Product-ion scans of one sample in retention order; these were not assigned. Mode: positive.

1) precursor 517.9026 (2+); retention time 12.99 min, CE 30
- HIGH [over 25%]: 354.7023, 365.5394, 368.3536, 517.9011, 585.3794, 602.2825

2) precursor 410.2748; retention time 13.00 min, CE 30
- HIGH [over 25%]: 65.0405, 80.1972, 246.0564

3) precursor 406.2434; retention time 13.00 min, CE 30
- HIGH [over 25%]: 51.3227, 57.6025, 59.1667, 59.4303, 86.8024, 88.1120, 200.9188, 208.6749, 357.6799

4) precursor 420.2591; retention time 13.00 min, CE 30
- HIGH [over 25%]: 58.9545, 59.0603, 88.1120, 207.1245, 268.2100, 397.2328

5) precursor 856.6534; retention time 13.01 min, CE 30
- HIGH [over 25%]: 184.0731
- MID [5 to 25%]: 798.6005
- LOW [up to 5%]: 93.7830, 93.7906, 117.7027, 152.0543

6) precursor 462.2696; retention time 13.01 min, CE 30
- HIGH [over 25%]: 59.0604, 88.1119, 165.0918, 170.8424

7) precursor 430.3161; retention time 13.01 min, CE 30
- HIGH [over 25%]: 52.0119, 88.1120, 114.9516, 197.2428

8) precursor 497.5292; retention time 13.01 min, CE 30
- HIGH [over 25%]: 59.0605, 84.3821, 88.4955, 162.0807, 177.4374, 181.6323

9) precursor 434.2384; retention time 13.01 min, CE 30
- HIGH [over 25%]: 59.0606, 64.0692, 88.1120, 97.0644, 215.9829, 382.9100, 423.0339

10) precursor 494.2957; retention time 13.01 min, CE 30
- HIGH [over 25%]: 58.1113, 78.2455, 88.1123, 91.3226, 95.6924, 156.2416, 264.4423

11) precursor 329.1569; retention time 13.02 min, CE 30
- HIGH [over 25%]: 52.5036, 60.4025, 87.2839, 103.1029

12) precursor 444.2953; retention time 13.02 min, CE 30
- HIGH [over 25%]: 59.0605, 61.0495, 88.1118, 383.4243

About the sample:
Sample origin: Caenorhabditis elegans
Mass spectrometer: Thermo Orbitrap ID-X Tribrid
This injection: genotype: osm-8(dr170) mutant; medium: NGM plates with OP50, 51 mM NaCl; material: whole worms (day 1 adults); method: positive mode lipidomics, C18; time: day 1 adult; chromatography: Reversed phase; Thermo Accucore Vanquish C18+ UHPLC (100 x 2.1mm, 1.5um)
Study: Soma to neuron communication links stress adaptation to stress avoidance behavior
